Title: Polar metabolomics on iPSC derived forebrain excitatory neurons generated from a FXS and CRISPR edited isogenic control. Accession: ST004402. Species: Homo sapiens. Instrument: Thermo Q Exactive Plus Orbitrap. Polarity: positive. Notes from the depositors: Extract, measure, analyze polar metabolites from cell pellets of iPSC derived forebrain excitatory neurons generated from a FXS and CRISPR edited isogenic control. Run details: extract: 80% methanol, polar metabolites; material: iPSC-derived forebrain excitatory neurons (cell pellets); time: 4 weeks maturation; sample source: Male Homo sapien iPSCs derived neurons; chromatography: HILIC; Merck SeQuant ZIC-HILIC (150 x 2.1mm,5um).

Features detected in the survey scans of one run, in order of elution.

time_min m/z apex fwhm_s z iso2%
7.83 115.958 5.4e4 19 - -
7.83 346.124 4.9e4 6 - -
7.83 194.010 4.2e4 19 - -
7.83 135.080 3.6e4 19 - -
7.83 304.087 2.9e4 13 - -
7.83 214.085 2.2e4 7 - -
7.83 79.451 2.2e4 10 - -
7.85 178.071 2.1e5 9 - -
7.85 158.981 1.1e5 30 - -
7.85 137.046 6.3e4 20 - -
7.85 381.129 4.9e4 12 - -
7.85 178.061 4.8e4 17 - -
7.85 157.061 4.2e4 17 - -
7.85 121.084 2.6e4 17 - -
7.85 161.165 2.6e4 7 - -
7.88 120.057 4.4e5 6 - -
7.88 122.072 1.3e5 69 - -
7.88 240.142 8.5e4 45 - -
7.88 200.007 8.0e4 28 - -
7.90 144.066 4.2e5 20 - -
7.90 310.113 1.1e5 10 - -
7.90 363.028 9.4e4 9 - -
7.90 182.033 6.0e4 38 - -
7.90 167.082 5.0e4 13 - -
7.90 180.003 4.5e4 12 - -
7.90 133.101 4.4e4 19 - -
7.90 170.117 4.1e4 13 - -
7.92 305.069 2.8e5 17 - -
7.92 424.115 1.5e5 12 - -
7.92 440.092 1.4e5 14 - -
7.92 263.074 1.4e5 13 - -
7.92 142.948 1.1e5 16 - -
7.92 268.104 1.0e5 29 - -
7.92 332.095 7.7e4 7 - -
7.92 220.097 7.1e4 20 - -
7.92 204.087 6.7e4 30 - -
7.92 247.140 4.9e4 13 - -
7.92 113.035 4.8e4 17 - -
7.92 209.129 4.0e4 19 - -
7.92 159.076 3.8e4 23 - -
7.92 192.102 3.4e4 15 - -
7.95 222.116 2.7e5 13 1 -
7.95 217.062 2.6e5 10 - -
7.95 195.080 2.1e5 13 - -
7.95 142.048 1.9e5 12 - -
7.95 234.097 1.8e5 13 - -
7.95 120.060 1.6e5 13 - -
7.95 143.082 1.5e5 24 - -
7.95 213.094 1.5e5 43 - -
7.95 198.080 1.2e5 23 - -
7.95 358.197 9.4e4 9 - -
7.95 120.090 8.8e4 9 - -
7.95 180.062 7.9e4 14 - -
7.95 403.133 6.7e4 10 - -
7.95 366.109 6.3e4 9 - -
7.95 231.098 6.2e4 12 - -
7.95 286.140 5.4e4 10 - -
7.95 260.171 4.3e4 12 - -
7.97 120.062 4.2e5 16 - -
7.97 125.071 3.7e5 19 - -
7.97 128.071 3.6e5 48 - -
7.97 203.053 2.5e5 14 - -
7.97 120.023 1.0e5 12 - -
7.97 436.083 9.1e4 10 - -
7.97 261.120 8.3e4 14 - -
7.97 217.067 7.5e4 12 - -
7.97 233.044 7.3e4 13 - -
7.97 75.057 7.0e4 12 - -
7.97 194.102 6.8e4 7 - -
7.97 251.123 6.6e4 10 - -
7.97 252.989 5.4e4 10 - -
7.97 244.098 5.0e4 9 - -
7.97 236.164 4.1e4 10 - -
8.00 230.045 3.5e5 17 - -
8.00 396.129 2.8e5 12 - -
8.00 161.092 2.1e5 13 - -
8.00 190.107 2.1e5 35 - -
8.00 198.043 1.8e5 12 - -
8.00 190.051 1.6e5 24 - -
8.00 261.087 1.5e5 12 - -
8.00 283.075 1.3e5 16 - -
8.00 406.132 1.2e5 17 - -
8.00 375.117 1.1e5 17 - -
8.00 414.101 1.1e5 7 - -
8.00 274.071 1.0e5 17 - -
8.00 401.214 9.7e4 14 - -
8.00 328.114 8.8e4 12 - -
8.00 173.041 8.2e4 12 - -
8.00 103.052 6.5e4 10 - -
8.00 228.123 4.9e4 20 - -
8.00 245.113 4.2e4 13 - -
8.00 220.118 3.5e4 26 - -
8.00 195.113 3.2e4 12 - -
8.02 140.068 3.2e5 12 - -
8.02 121.063 3.1e5 14 - -
8.02 98.060 2.9e5 14 - -
8.02 299.052 2.7e5 17 - -
8.02 380.151 2.4e5 14 1 -
8.02 162.076 2.3e5 12 - -
8.02 193.095 1.7e5 12 - -
8.02 214.012 1.5e5 13 - -
8.02 251.017 1.3e5 10 - -
8.02 183.149 1.3e5 16 - -
8.02 206.991 1.1e5 6 - -
8.02 317.025 9.7e4 12 - -
8.02 196.039 9.3e4 13 - -
8.02 418.111 9.0e4 17 - -
8.02 251.054 9.0e4 13 - -
8.02 176.092 7.5e4 19 - -
8.02 212.128 6.6e4 13 - -
8.02 167.118 5.7e4 13 - -
8.02 170.129 5.5e4 14 - -
8.02 277.070 5.1e4 9 - -
8.02 269.211 5.0e4 16 - -
8.04 106.087 4.5e5 19 - -
8.04 214.067 2.9e5 14 - -
8.04 101.108 2.4e5 77 - -
8.04 165.139 1.5e5 19 - -
8.04 402.133 1.3e5 13 - -
8.04 292.102 1.3e5 26 - -
8.04 189.018 6.8e4 14 - -
8.04 106.053 6.2e4 14 - -
8.04 252.048 5.9e4 13 - -
8.04 201.160 5.2e4 19 - -
8.07 258.121 2.9e5 17 - -
8.07 202.107 1.1e5 26 - -
8.07 279.170 8.5e4 16 - -
8.07 184.097 8.5e4 35 - -
8.07 120.108 8.4e4 14 - -
8.07 120.091 8.1e4 58 - -
8.07 89.108 7.3e4 13 - -
8.07 292.036 6.8e4 16 - -
8.07 152.071 6.6e4 22 - -
8.07 272.999 5.9e4 13 - -
8.09 336.087 3.0e5 14 - -
8.09 232.082 2.9e5 13 - -
8.09 159.149 2.8e5 23 - -
8.09 362.083 2.5e5 14 - -
8.09 297.111 2.2e5 14 - -
8.09 208.061 1.5e5 13 - -
8.09 139.988 1.2e5 23 - -
8.09 124.999 1.0e5 12 - -
8.09 169.134 1.0e5 22 - -
8.09 252.144 8.0e4 87 - -
8.09 246.087 7.9e4 12 - -
8.09 210.196 6.7e4 30 - -
8.12 114.055 4.6e5 43 - -
8.12 184.073 3.9e5 23 - -
8.12 132.092 3.7e5 16 - -
8.12 309.129 2.6e5 14 - -
8.12 259.107 2.6e5 14 - -
8.12 156.042 1.8e5 17 - -
8.12 399.137 1.7e5 6 - -
8.12 142.123 1.4e5 22 - -
8.12 163.112 1.4e5 55 - -
8.12 87.079 1.1e5 12 - -
8.12 235.180 1.0e5 20 - -
8.12 150.077 9.4e4 17 - -
8.12 210.113 8.9e4 19 - -
8.12 170.092 8.4e4 16 - -
8.12 119.084 7.1e4 62 - -
8.14 421.132 2.1e5 12 - -
8.14 115.050 1.5e5 13 - -
8.14 269.094 1.5e5 7 - -
8.14 469.198 1.2e5 16 - -
8.16 154.059 4.0e5 16 - -
8.16 389.179 2.2e5 9 - -
8.16 156.991 2.1e5 16 - -
8.16 263.146 1.8e5 10 - -
8.16 249.156 1.7e5 9 - -
8.16 515.213 1.5e5 9 - -
8.16 216.066 1.3e5 17 - -
8.16 170.033 1.2e5 17 - -
8.16 125.000 9.5e4 10 - -
8.16 72.056 9.4e4 12 - -
8.16 239.149 8.0e4 19 - -
8.16 98.984 6.4e4 17 - -
8.19 221.018 4.4e5 12 - -
8.19 284.106 2.1e5 13 - -
8.19 252.107 1.5e5 24 - -
8.19 338.050 1.5e5 10 - -
8.19 258.076 8.4e4 9 - -
8.19 105.104 7.3e4 45 - -
8.21 157.988 9.3e4 46 - -
8.21 131.082 7.6e4 19 - -
8.21 151.087 6.4e4 62 - -
8.24 227.125 1.7e5 16 - -
8.24 221.186 1.1e5 25 - -
8.24 194.077 1.1e5 16 - -
8.24 180.102 9.3e4 36 - -
8.24 210.055 7.9e4 6 - -
8.24 240.142 7.0e4 14 - -
8.24 92.059 5.9e4 12 - -
8.24 152.022 5.8e4 13 - -
8.26 172.097 5.6e4 39 - -
8.26 279.093 4.9e4 33 - -
8.28 370.052 1.2e5 7 - -
8.28 405.199 8.4e4 7 - -
8.28 154.123 6.0e4 22 - -
8.31 233.113 6.5e4 7 - -
